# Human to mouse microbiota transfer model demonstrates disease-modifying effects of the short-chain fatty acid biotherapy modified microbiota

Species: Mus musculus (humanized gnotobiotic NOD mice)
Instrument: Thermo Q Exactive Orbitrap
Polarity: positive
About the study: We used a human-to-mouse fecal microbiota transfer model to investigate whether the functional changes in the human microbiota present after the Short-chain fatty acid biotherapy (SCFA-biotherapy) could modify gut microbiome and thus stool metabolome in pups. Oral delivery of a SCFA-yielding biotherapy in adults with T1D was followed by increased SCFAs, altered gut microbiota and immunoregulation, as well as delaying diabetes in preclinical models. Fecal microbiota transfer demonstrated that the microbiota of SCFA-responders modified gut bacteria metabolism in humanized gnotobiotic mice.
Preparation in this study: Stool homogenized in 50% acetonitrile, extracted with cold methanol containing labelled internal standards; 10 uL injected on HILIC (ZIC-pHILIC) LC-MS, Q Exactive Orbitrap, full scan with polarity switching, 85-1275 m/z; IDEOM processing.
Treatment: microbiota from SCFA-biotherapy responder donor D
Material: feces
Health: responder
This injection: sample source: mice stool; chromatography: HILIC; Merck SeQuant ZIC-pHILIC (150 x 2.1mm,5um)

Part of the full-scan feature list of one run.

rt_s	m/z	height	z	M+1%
529	201.0959	2.6e6	-	-
529	382.1133	2.4e6	-	-
529	188.0381	1.8e6	-	-
529	222.0984	1.7e6	-	-
529	118.0864	1.5e6	-	-
529	313.1535	1.5e6	-	-
529	216.0694	1.4e6	-	-
529	236.1135	1.4e6	-	-
529	281.0774	1.4e6	-	-
529	284.1488	4.4e6	-	-
529	381.1656	1.4e6	-	-
529	434.1659	1.3e6	-	-
529	334.1770	1.2e6	-	-
530	276.1205	2.3e6	-	-
531	214.0715	3.3e6	-	-
531	444.2100	1.8e6	-	-
532	304.1394	5.4e6	-	-
532	187.1082	3.1e6	-	-
532	343.1502	2.9e6	-	-
532	301.1395	2.4e6	-	-
533	357.1657	1.9e6	-	-
534	204.0871	4.7e6	-	-
534	128.0708	4.4e6	-	-
534	167.0456	2.9e6	-	-
534	210.0974	2.6e6	-	-
534	430.1944	1.7e6	-	-
534	244.0984	1.7e6	-	-
534	400.1836	1.4e6	-	-
534	399.1778	1.3e6	-	-
534	385.1754	1.3e6	-	-
534	204.0443	1.2e6	-	-
535	156.0769	2.3e6	-	-
535	332.1706	1.6e6	-	-
535	294.0973	1.3e6	-	-
536	185.0926	5.7e6	-	-
536	136.0759	2.4e6	-	-
536	292.1911	1.7e6	-	-
536	360.1289	1.5e6	-	-
536	279.0959	1.4e6	-	-
536	151.0757	1.2e6	-	-
537	208.0974	5.4e6	-	-
537	387.1871	3.3e6	-	-
537	224.1286	3.0e6	-	-
537	440.1772	1.8e6	-	-
537	338.1234	1.4e6	-	-
537	178.0868	1.4e6	-	-
537	144.9825	1.3e6	-	-
537	245.1021	1.2e6	-	-
537	340.1384	1.2e6	-	-
538	238.0933	2.1e6	-	-
538	330.1180	2.0e6	-	-
538	331.1295	1.7e6	-	-
540	233.1131	1.9e6	-	-
540	380.1819	1.3e6	-	-
540	161.0924	1.3e6	-	-
540	248.1495	1.1e6	-	-
541	234.0769	5.1e6	-	-
541	400.1569	1.5e6	-	-
541	255.0862	1.2e6	-	-
542	231.1143	4.0e6	-	-
542	277.1183	3.3e6	-	-
542	318.0982	1.4e6	-	-
542	181.0724	1.4e6	-	-
542	259.0801	1.1e6	-	-
542	240.1344	1.1e6	-	-
543	99.0554	2.4e6	-	-
543	127.0585	1.7e6	-	-
543	268.0814	1.7e6	-	-
543	167.0931	1.3e6	-	-
543	358.1619	1.1e6	-	-
544	384.1770	5.6e6	-	-
544	382.2081	1.2e6	-	-
545	245.1130	4.4e6	-	-
545	308.1134	2.4e6	-	-
545	328.1534	1.7e6	-	-
545	357.1824	1.7e6	-	-
545	367.1496	1.4e6	-	-
545	320.1975	1.2e6	-	-
545	457.1802	1.1e6	-	-
546	126.0663	4.8e6	-	-
546	296.1619	3.4e6	-	-
546	253.1551	2.6e6	-	-
546	201.0875	2.6e6	-	-
546	333.1441	1.9e6	-	-
546	120.0657	1.7e6	-	-
546	330.1543	1.4e6	-	-
546	361.1394	1.2e6	-	-
547	117.0548	4.1e6	-	-
547	281.1256	1.9e6	-	-
547	316.1382	1.9e6	-	-
548	349.1606	4.0e6	-	-
548	285.1071	2.3e6	-	-
548	559.1567	1.5e6	-	-
548	168.1023	1.4e6	-	-
549	246.0869	4.7e6	-	-
549	239.1393	4.1e6	-	-
549	159.0768	3.8e6	-	-
549	332.1602	3.1e6	-	-
549	349.1400	2.9e6	-	-
549	317.1706	2.0e6	-	-
549	278.1142	1.6e6	-	-
549	186.1242	1.6e6	-	-
549	271.1516	1.5e6	-	-
549	364.1521	1.3e6	-	-
549	208.0832	1.3e6	-	-
549	190.0717	1.1e6	-	-
549	210.0878	5.3e6	-	-
549	176.1286	4.4e6	-	-
549	185.0814	1.9e6	-	-
550	293.1863	1.7e6	-	-
550	340.1387	1.1e6	-	-
551	236.0782	6.4e6	-	-
551	250.1293	3.0e6	-	-
551	336.1921	2.5e6	-	-
551	329.1466	1.7e6	-	-
551	332.1334	1.4e6	-	-
551	453.1975	1.3e6	-	-
551	322.1130	1.2e6	-	-
552	308.1356	3.4e6	-	-
552	219.0977	3.1e6	-	-
552	333.1651	1.7e6	-	-
552	347.1939	1.6e6	-	-
552	329.1834	1.3e6	-	-
552	206.0821	1.2e6	-	-
552	189.0763	1.1e6	-	-
553	216.0697	2.7e6	-	-
553	255.1450	1.6e6	-	-
553	253.1299	1.3e6	-	-
554	218.1391	4.6e6	-	-
554	338.1718	2.5e6	-	-
554	433.1127	1.6e6	-	-
554	467.2513	1.5e6	-	-
554	261.1447	1.2e6	-	-
555	246.0981	3.5e6	-	-
555	617.1908	3.1e6	-	-
555	173.0813	3.0e6	-	-
555	322.1433	1.8e6	-	-
555	532.1451	1.6e6	-	-
555	356.1469	1.2e6	-	-
555	372.1775	1.2e6	-	-
556	164.0921	5.7e6	-	-
556	208.1184	5.3e6	-	-
556	176.0711	1.5e6	-	-
556	406.2083	1.4e6	-	-
556	232.0611	1.3e6	-	-
556	397.1623	1.2e6	-	-
557	257.1499	3.3e6	-	-
557	225.0871	2.3e6	-	-
557	146.0603	2.2e6	-	-
557	218.0927	2.1e6	-	-
557	556.1666	1.8e6	-	-
557	358.1616	1.8e6	-	-
557	701.4935	1.1e6	-	-
558	172.1084	5.5e6	-	-
558	99.0441	3.9e6	-	-
558	451.1643	2.2e6	-	-
558	220.1084	1.8e6	-	-
558	479.1883	1.6e6	-	-
558	169.0692	1.5e6	-	-
558	111.0555	1.5e6	-	-
558	344.1335	1.4e6	-	-
558	286.1068	1.2e6	-	-
558	318.1818	1.2e6	-	-
559	489.1709	2.3e6	-	-
559	376.1715	2.0e6	-	-
559	483.1708	1.8e6	-	-
559	199.1188	1.4e6	-	-
559	385.1724	1.3e6	-	-
559	184.0609	5.0e6	-	-
559	138.0432	4.3e6	-	-
559	269.1496	3.8e6	-	-
559	208.0642	2.7e6	-	-
559	388.1484	1.6e6	-	-
559	366.2141	1.4e6	-	-
559	334.1291	1.3e6	-	-
559	210.1232	1.2e6	-	-
560	505.1790	5.3e6	1	28
560	360.1651	2.5e6	-	-
560	492.1845	2.2e6	-	-
560	276.1593	2.2e6	-	-
560	179.0820	1.9e6	-	-
560	303.1344	1.8e6	-	-
560	263.1027	1.5e6	-	-
561	409.1719	3.4e6	-	-
561	137.0373	2.2e6	-	-
561	198.1130	2.1e6	-	-
561	217.1080	2.0e6	-	-
561	276.0785	1.6e6	-	-
561	245.1386	1.4e6	-	-
562	523.2266	5.0e6	-	-
562	527.1623	2.2e6	-	-
562	175.1082	2.2e6	-	-
562	291.1076	1.6e6	-	-
562	119.0354	1.5e6	-	-
562	150.0552	1.2e6	-	-
563	241.0709	2.0e6	-	-
563	295.1594	1.7e6	-	-
563	233.0921	1.4e6	-	-
564	334.0923	2.9e6	-	-
564	168.0329	2.6e6	-	-
564	330.1544	1.2e6	-	-
564	378.1722	1.2e6	-	-
565	277.0855	3.0e6	-	-
565	209.1180	2.2e6	-	-
565	126.0221	2.2e6	-	-
565	354.2029	2.1e6	-	-
565	455.1170	1.6e6	-	-
565	188.0381	1.5e6	-	-
565	183.0850	1.5e6	-	-
565	229.1095	1.2e6	-	-
565	250.0716	1.1e6	-	-
566	111.0441	3.4e6	-	-
566	110.0601	2.7e6	-	-
566	215.0674	2.6e6	-	-
566	209.0538	1.9e6	-	-
566	320.1610	1.7e6	-	-
566	306.1315	1.3e6	-	-
566	288.1235	1.3e6	-	-
566	458.1919	1.1e6	-	-
567	359.1580	1.6e6	-	-
567	313.1529	1.2e6	-	-
568	295.1278	5.6e6	-	-
568	225.1236	4.9e6	-	-
568	186.1130	2.3e6	-	-
568	227.1280	2.2e6	-	-
568	267.1211	2.1e6	-	-
568	317.1345	1.7e6	-	-
568	309.0967	1.6e6	-	-
568	296.1492	1.5e6	-	-
568	360.1284	1.5e6	-	-
569	162.0764	5.7e6	-	-
569	215.1391	4.8e6	-	-
569	326.1223	4.3e6	-	-
569	113.0346	3.7e6	-	-
569	396.1914	1.6e6	-	-
569	178.1078	1.2e6	-	-
569	394.1614	2.1e6	-	-
569	257.1015	1.3e6	-	-
569	356.1464	1.3e6	-	-
570	355.1857	5.2e6	1	21
570	196.0836	3.6e6	-	-
570	347.1576	3.5e6	-	-
570	314.1218	3.1e6	-	-
570	264.1449	1.9e6	-	-
570	381.1772	1.6e6	-	-
570	261.1447	1.4e6	-	-
570	241.1294	1.2e6	-	-
570	369.1398	1.2e6	-	-
570	470.2159	1.1e6	-	-
571	152.0709	6.1e6	-	-
571	188.1286	1.7e6	-	-
571	457.3026	1.5e6	-	-
571	407.1851	1.5e6	-	-
571	188.0751	1.2e6	-	-
572	379.1711	1.8e6	-	-
572	363.1543	1.7e6	-	-
572	155.0931	1.5e6	-	-
572	391.1888	1.2e6	-	-
572	378.1184	1.1e6	-	-
572	481.3027	1.1e6	-	-
573	388.2202	1.7e6	-	-
573	518.2091	1.6e6	-	-
573	320.1973	1.4e6	-	-
574	229.1310	3.7e6	-	-
574	387.1757	2.4e6	-	-
574	374.2049	2.2e6	-	-
574	244.0817	1.9e6	-	-
574	276.1342	1.9e6	-	-
574	146.1178	1.7e6	-	-
574	247.0817	1.5e6	-	-
575	274.1289	5.1e6	-	-
575	224.1035	3.7e6	-	-
575	302.0676	1.7e6	-	-
575	400.1599	1.3e6	-	-
575	251.1393	1.2e6	-	-
575	192.1235	1.2e6	-	-
575	167.0821	1.2e6	-	-
576	333.1158	3.0e6	-	-
576	164.0380	2.9e6	-	-
576	205.1188	2.6e6	-	-
576	259.1121	2.4e6	-	-
576	310.1490	1.9e6	-	-
576	385.1725	1.7e6	-	-
576	324.1442	1.6e6	-	-
577	212.1040	5.6e6	-	-
577	214.1191	3.5e6	-	-
577	390.1873	3.2e6	-	-
577	172.0609	1.2e6	-	-
577	295.1853	1.1e6	-	-
578	166.0503	2.4e6	-	-
578	235.1079	1.9e6	-	-
578	329.1652	1.7e6	-	-
578	201.1239	1.6e6	-	-
578	189.0874	1.6e6	-	-
578	346.1491	1.3e6	-	-
579	296.1351	6.3e6	-	-
579	436.1833	3.3e6	-	-
579	132.0658	2.3e6	-	-
579	120.0657	1.8e6	-	-
579	383.1457	1.6e6	-	-
579	117.0660	1.2e6	-	-
579	159.1213	1.2e6	-	-
579	309.1445	6.0e6	-	-
579	238.0827	4.8e6	-	-
579	249.0857	2.3e6	-	-
579	170.0927	2.3e6	-	-
579	100.0394	2.2e6	-	-
579	345.1659	2.1e6	-	-
579	217.0716	1.9e6	-	-
579	241.0817	1.5e6	-	-
580	370.1623	2.8e6	-	-
580	238.0711	2.7e6	-	-
580	330.2139	2.2e6	-	-
580	201.1067	1.9e6	-	-
580	250.0937	1.8e6	-	-
580	354.1670	1.7e6	-	-
580	178.1079	1.3e6	-	-
580	189.0957	1.3e6	-	-
580	142.0635	1.3e6	-	-
580	290.1033	1.2e6	-	-
580	380.1819	1.2e6	-	-
580	362.2175	1.2e6	-	-
580	219.1064	1.1e6	-	-
581	270.1332	3.7e6	-	-
581	338.1460	2.0e6	-	-
581	356.1470	1.3e6	-	-
581	412.1704	1.3e6	-	-
582	129.0660	1.4e6	-	-
582	181.0977	1.4e6	-	-
582	328.1398	1.1e6	-	-
583	177.0664	2.7e6	-	-
583	228.1234	2.6e6	-	-
583	231.1343	2.3e6	-	-
583	286.0925	2.3e6	-	-
583	265.1915	1.7e6	-	-
583	278.0641	1.6e6	-	-
583	355.1643	1.3e6	-	-
583	250.1079	1.2e6	-	-
584	203.1031	3.3e6	-	-
584	437.1891	1.2e6	-	-
585	138.0552	4.2e6	-	-
586	344.1827	3.7e6	-	-
586	134.0814	2.6e6	-	-
586	191.1112	1.9e6	-	-
586	212.1398	1.9e6	-	-
586	329.1691	1.5e6	-	-
586	235.0715	1.2e6	-	-
586	378.1740	1.2e6	-	-
586	222.1131	1.2e6	-	-
586	525.2677	1.2e6	-	-
587	586.1773	3.7e6	-	-
587	299.1603	2.6e6	-	-
587	266.1138	1.9e6	-	-
587	377.1350	1.6e6	-	-
587	264.0732	1.6e6	-	-
587	453.1981	1.5e6	-	-
587	421.1612	1.4e6	-	-
587	253.1302	1.3e6	-	-
588	232.1184	5.2e6	-	-
588	254.1240	2.5e6	-	-
588	196.1082	1.3e6	-	-
588	178.0537	1.2e6	-	-
588	260.0668	4.6e6	-	-
588	178.0713	2.1e6	-	-
588	259.0800	2.0e6	-	-
588	293.1232	1.9e6	-	-
588	168.0771	1.8e6	-	-
588	279.1708	1.3e6	-	-
588	271.1104	1.2e6	-	-
589	154.0868	5.7e6	-	-
589	210.1131	4.3e6	-	-
589	245.0771	2.9e6	-	-
589	153.0662	1.5e6	-	-
589	313.1763	1.3e6	-	-
590	202.0716	2.1e6	-	-
590	653.3264	1.7e6	-	-
590	397.1608	1.4e6	-	-
590	417.2463	1.4e6	-	-
590	625.8224	1.3e6	-	-
591	164.0745	4.4e6	-	-
591	113.0347	3.5e6	-	-
591	292.1403	3.2e6	-	-
591	161.0924	3.2e6	-	-
591	305.1711	3.0e6	-	-
591	336.1288	1.5e6	-	-
591	402.1759	1.1e6	-	-
592	179.0820	1.4e6	-	-
593	307.0962	1.2e6	-	-
594	314.1733	2.2e6	-	-
594	131.0494	1.8e6	-	-
594	383.1816	1.8e6	-	-
594	410.1572	1.8e6	-	-
594	149.0601	1.7e6	-	-
594	371.1451	1.2e6	-	-
594	202.1189	1.1e6	-	-
595	129.1049	3.7e6	-	-
595	389.2398	2.6e6	-	-
595	171.1131	2.6e6	-	-
595	103.0543	2.3e6	-	-
595	118.0652	1.8e6	-	-
